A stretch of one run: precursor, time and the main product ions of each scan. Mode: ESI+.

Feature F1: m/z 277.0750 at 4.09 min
(262.0639 0.18)  (260.1726 0.14)  (259.1397 0.14)  (201.1793 0.14)  (201.0441 0.23)  (189.0868 0.11)  (186.1509 0.53)  (179.1173 0.36)  (174.0704 0.17)  (158.0661 0.12)  (153.0244 0.12)  (146.0607 0.14)  (121.0324 0.13)  (121.0256 0.20)  (120.0436 0.11)  (107.0470 0.11)  (91.0580 1.00)  (79.0602 0.11)

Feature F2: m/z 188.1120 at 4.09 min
(188.1126 0.17)  (186.1299 0.36)  (174.0773 0.11)  (173.0976 0.11)  (160.1134 1.00)  (160.1051 0.23)  (160.0538 0.13)  (159.0457 0.11)  (156.0907 0.19)  (154.0874 0.10)  (147.1147 0.12)  (145.0617 0.19)  (142.0275 0.23)  (132.0656 0.11)  (130.0665 0.15)  (128.0622 0.26)  (115.0522 0.12)  (105.0716 0.31)

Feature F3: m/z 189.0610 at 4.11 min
(174.0757 0.20)  (174.0677 0.45)  (161.0604 0.22)  (160.0539 0.53)  (146.0760 0.20)  (145.0654 0.27)  (133.0622 0.38)  (132.0590 0.71)  (131.0508 0.38)  (128.0644 1.00)  (127.0531 0.25)  (115.0555 0.21)  (115.0399 0.18)  (107.0559 0.30)  (107.0463 0.25)  (105.0677 0.21)  (103.0558 0.20)  (91.0558 0.39)

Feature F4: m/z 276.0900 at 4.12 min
(231.1944 0.04)  (213.0924 0.19)  (194.1174 0.25)  (185.0939 0.06)  (176.1141 0.04)  (176.1055 0.12)  (171.0900 0.06)  (171.0761 0.04)  (161.0954 0.05)  (135.0807 0.17)  (121.0638 0.06)  (121.0281 1.00)  (107.0493 0.05)

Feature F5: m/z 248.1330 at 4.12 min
(230.1497 0.05)  (166.0871 0.23)  (149.0727 0.09)  (148.0850 0.05)  (145.0864 0.05)  (131.0499 0.07)  (121.0847 0.20)  (120.0808 1.00)  (112.1137 0.61)  (107.0506 0.23)  (103.0608 0.08)  (103.0546 0.08)  (103.0492 0.07)  (95.0519 0.05)  (91.0563 0.12)  (91.0500 0.08)  (77.0376 0.05)  (55.0561 0.05)

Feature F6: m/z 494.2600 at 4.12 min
(468.4959 0.08)  (408.2878 0.09)  (381.0737 0.11)  (380.2553 1.00)  (380.2408 0.24)  (367.2310 0.14)  (366.2315 0.15)  (353.1729 0.17)  (348.1279 0.09)  (331.0859 0.10)  (328.1116 0.10)  (288.0346 0.09)  (240.0821 0.10)  (217.1617 0.08)  (183.1161 0.09)  (157.1258 0.13)  (102.0957 0.19)  (96.0443 0.08)

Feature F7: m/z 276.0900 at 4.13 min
(231.1026 0.04)  (214.0970 0.05)  (213.1017 0.06)  (213.0911 0.15)  (196.0943 0.04)  (194.1288 0.06)  (194.1143 0.13)  (191.0263 0.05)  (188.1212 0.04)  (188.1091 0.04)  (176.1079 0.13)  (172.0891 0.05)  (171.0838 0.11)  (137.0616 0.08)  (135.0791 0.14)  (121.0641 0.05)  (121.0365 0.21)  (121.0284 1.00)

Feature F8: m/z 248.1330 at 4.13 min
(234.0869 0.04)  (166.0926 0.11)  (166.0819 0.06)  (148.0428 0.05)  (133.0723 0.04)  (131.0592 0.04)  (130.0697 0.05)  (120.0815 1.00)  (118.0655 0.04)  (113.1188 0.05)  (112.1148 0.65)  (110.9999 0.04)  (107.0495 0.35)  (103.0568 0.24)  (91.0645 0.05)  (91.0544 0.13)  (83.0852 0.14)  (70.0665 0.06)

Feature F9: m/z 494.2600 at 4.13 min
(477.2523 0.09)  (477.2174 0.14)  (465.2995 0.07)  (452.2675 0.12)  (452.2513 0.27)  (435.1205 0.11)  (399.2386 0.33)  (381.2508 0.09)  (380.2519 1.00)  (378.2063 0.09)  (366.2375 0.13)  (344.0740 0.08)  (252.1244 0.09)  (241.1558 0.14)  (200.1350 0.08)  (197.0487 0.10)  (176.1069 0.08)  (175.0882 0.12)

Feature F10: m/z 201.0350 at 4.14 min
(171.0593 0.05)  (171.0505 0.05)  (170.0477 1.00)  (169.0389 0.06)  (143.0376 0.04)  (142.0542 0.17)  (115.0422 0.08)  (104.0492 0.17)

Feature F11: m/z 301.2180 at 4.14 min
(265.2332 0.07)  (202.0241 0.05)  (184.1734 0.05)  (172.0705 0.04)  (172.0465 0.07)  (166.1258 0.14)  (159.0967 0.05)  (145.0804 0.08)  (138.1286 0.18)  (121.1055 0.11)  (119.0859 0.05)  (119.0484 0.05)  (112.1166 0.06)  (105.0345 0.07)  (100.1135 1.00)  (94.0728 0.05)  (83.0921 0.08)  (83.0838 0.07)

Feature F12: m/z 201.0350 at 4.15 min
(171.0520 0.06)  (170.0480 1.00)  (169.0405 0.13)  (142.0584 0.05)  (142.0520 0.16)  (141.0453 0.04)  (115.0495 0.08)  (115.0389 0.08)  (104.0501 0.30)

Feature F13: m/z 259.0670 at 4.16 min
(226.0695 0.05)  (214.0975 0.06)  (213.1027 0.06)  (213.0917 0.16)  (195.0840 0.07)  (121.0303 1.00)  (119.0527 0.04)  (93.0350 0.10)  (93.0305 0.05)  (91.0613 0.04)

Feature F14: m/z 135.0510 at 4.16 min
(120.0633 0.09)  (119.0520 0.11)  (115.0553 0.06)  (108.0537 0.05)  (107.0508 1.00)  (105.0735 0.05)  (92.0618 0.11)  (91.0618 0.06)  (79.0556 0.08)  (79.0411 0.10)  (78.0472 0.08)  (77.0394 0.48)

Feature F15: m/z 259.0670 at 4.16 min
(240.0874 0.06)  (214.0983 0.04)  (213.0976 0.15)  (213.0888 0.15)  (199.0779 0.06)  (198.0679 0.06)  (171.0799 0.07)  (144.0637 0.05)  (142.0759 0.05)  (121.0380 0.26)  (121.0281 1.00)  (119.0495 0.06)  (91.0556 0.05)  (65.0454 0.05)

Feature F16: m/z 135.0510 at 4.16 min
(120.0666 0.06)  (120.0614 0.05)  (119.0368 0.12)  (119.0306 0.06)  (117.0562 0.05)  (115.0547 0.33)  (108.0526 0.12)  (107.0510 1.00)  (107.0447 0.41)  (95.0530 0.36)  (93.0621 0.05)  (93.0574 0.09)  (91.0620 0.08)  (91.0550 0.49)  (80.0651 0.09)  (79.0526 0.11)  (77.0406 0.75)  (65.0377 0.07)

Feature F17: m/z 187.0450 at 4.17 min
(172.1085 0.04)  (172.0517 0.08)  (159.0456 0.41)  (145.0670 0.06)  (144.0578 0.29)  (141.0700 0.09)  (131.0827 0.07)  (131.0497 0.48)  (129.0670 0.05)  (128.0613 0.10)  (116.0613 0.16)  (115.0553 1.00)  (107.0502 0.05)  (103.0589 0.09)  (103.0523 0.04)  (91.0540 0.35)

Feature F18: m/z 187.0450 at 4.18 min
(172.0878 0.05)  (172.0565 0.11)  (160.0489 0.07)  (159.0849 0.06)  (159.0445 0.32)  (144.0584 0.24)  (141.0695 0.13)  (132.0562 0.05)  (131.0853 0.11)  (131.0505 0.36)  (129.0705 0.07)  (128.0747 0.07)  (128.0621 0.17)  (127.0603 0.05)  (116.0620 0.21)  (115.0549 1.00)  (103.0561 0.11)  (91.0565 0.22)

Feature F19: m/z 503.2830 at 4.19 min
(482.3293 0.05)  (384.1346 0.08)  (337.0929 0.07)  (321.1445 0.08)  (303.1616 0.05)  (273.1540 0.04)  (232.1047 0.11)  (201.0709 0.05)  (177.1112 0.16)  (169.1004 0.07)  (149.0281 0.06)  (135.0983 0.07)  (134.0874 0.04)  (133.0868 1.00)  (109.0283 0.04)  (99.0440 0.09)  (89.0637 0.34)  (89.0572 0.61)

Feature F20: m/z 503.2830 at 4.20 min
(486.2248 0.08)  (486.1297 0.06)  (445.0126 0.06)  (442.2184 0.05)  (428.1219 0.06)  (420.1363 0.07)  (343.0842 0.05)  (296.0130 0.08)  (278.1096 0.05)  (266.1805 0.12)  (229.0115 0.05)  (177.1158 0.18)  (175.1002 0.06)  (144.0765 0.12)  (134.0911 0.08)  (133.0863 1.00)  (117.0540 0.06)  (89.0590 0.53)

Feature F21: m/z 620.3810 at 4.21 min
(374.0805 0.74)  (350.2697 1.00)  (343.1051 0.78)  (94.0229 0.74)

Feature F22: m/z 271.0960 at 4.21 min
(233.0707 0.48)  (227.1018 0.16)  (205.1106 0.22)  (205.0954 0.24)  (205.0865 0.18)  (196.0867 0.26)  (189.0697 0.12)  (189.0461 0.49)  (183.0765 0.26)  (161.0684 0.31)  (148.0876 0.21)  (145.0182 1.00)  (144.9984 0.14)  (139.1131 0.16)  (139.0521 0.31)  (111.0420 0.19)  (100.9949 0.11)  (93.0746 0.11)

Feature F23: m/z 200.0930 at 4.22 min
(170.0557 0.39)  (170.0461 1.00)  (169.0393 0.16)  (154.0638 0.10)  (142.0592 0.10)  (142.0515 0.29)  (127.0555 0.12)  (119.0562 0.06)  (117.9369 0.09)  (115.0500 0.10)  (115.0415 0.06)  (104.0505 0.13)  (104.0237 0.06)  (101.0409 0.06)  (100.0401 0.43)  (83.0932 0.07)  (77.0415 0.09)  (72.9423 0.09)

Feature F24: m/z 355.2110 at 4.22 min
(320.1955 0.17)  (272.8860 0.15)  (267.0800 0.13)  (256.1508 0.36)  (254.8682 0.18)  (239.1228 0.11)  (228.1610 0.13)  (210.1500 0.13)  (143.0865 0.12)  (133.0882 0.11)  (127.0945 0.17)  (114.0992 0.78)  (114.0916 1.00)  (113.1114 0.14)  (112.1159 0.35)  (99.0804 0.15)  (96.0816 0.13)  (89.0579 0.24)

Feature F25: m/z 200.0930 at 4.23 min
(170.0559 0.44)  (170.0460 1.00)  (169.0436 0.22)  (158.0806 0.21)  (156.0454 0.14)  (154.0688 0.12)  (142.0587 0.24)  (142.0464 0.14)  (141.0549 0.12)  (116.9308 0.13)  (115.0463 0.22)  (114.0363 0.17)  (113.9704 0.12)  (109.1012 0.10)  (104.0553 0.14)  (100.0422 0.21)  (100.0356 0.26)  (96.9618 0.20)

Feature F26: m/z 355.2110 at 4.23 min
(355.2079 0.11)  (326.2967 0.11)  (323.2252 0.16)  (319.1202 0.13)  (296.9049 0.30)  (295.1897 0.14)  (274.1725 0.13)  (256.1483 0.38)  (251.1357 0.11)  (227.1761 0.13)  (215.1316 0.14)  (155.1342 0.24)  (141.1178 0.14)  (114.0930 1.00)  (100.9606 0.11)  (96.0799 0.12)  (89.0629 0.14)  (85.0737 0.13)

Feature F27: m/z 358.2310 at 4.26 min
(315.1388 0.06)  (276.1481 0.07)  (258.1804 0.09)  (258.1704 0.27)  (232.9832 0.07)  (210.1955 0.07)  (206.1265 0.11)  (199.1926 0.07)  (185.1328 0.07)  (184.1433 0.26)  (184.1322 1.00)  (167.1277 0.15)  (166.1244 0.85)  (149.0196 0.19)  (138.1309 0.15)  (123.0816 0.08)  (121.1043 0.08)  (79.0558 0.08)

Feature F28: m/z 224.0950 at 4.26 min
(210.1263 0.12)  (196.1089 0.10)  (181.0533 0.10)  (170.0526 0.11)  (165.0034 0.10)  (164.9908 0.12)  (149.0233 1.00)  (142.9028 0.10)  (135.0832 0.13)  (124.9071 0.19)  (124.8945 0.21)  (121.0366 0.45)  (121.0277 0.79)  (97.9700 0.39)  (96.9444 0.10)  (96.9371 0.11)  (79.0554 0.26)  (79.0520 0.09)

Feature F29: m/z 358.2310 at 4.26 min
(277.0849 0.05)  (276.0785 0.06)  (258.1900 0.06)  (258.1764 0.06)  (258.1677 0.14)  (226.1047 0.06)  (207.0682 0.13)  (185.1414 0.07)  (184.1338 1.00)  (167.9995 0.06)  (167.1286 0.08)  (166.1224 0.45)  (149.0934 0.06)  (149.0240 0.18)  (125.0971 0.09)  (108.0922 0.05)  (86.0963 0.05)  (81.0696 0.05)

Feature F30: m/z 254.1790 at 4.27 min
(210.1338 0.06)  (199.1562 0.07)  (198.1484 0.15)  (180.1320 0.08)  (172.0771 0.24)  (152.1481 0.08)  (143.1618 0.19)  (142.1599 1.00)  (139.0750 0.12)  (128.0640 0.07)  (125.0620 0.06)  (124.0851 0.16)  (124.0757 0.48)  (121.0736 0.07)  (106.0664 0.07)  (100.1134 0.82)  (95.0923 0.07)  (86.0977 0.62)

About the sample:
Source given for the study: cover crops
Preparation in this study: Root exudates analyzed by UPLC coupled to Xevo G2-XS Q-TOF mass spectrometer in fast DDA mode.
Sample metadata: material: root exudate
Data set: CoverCrop RootExudates LCMS/MS DDA
Repository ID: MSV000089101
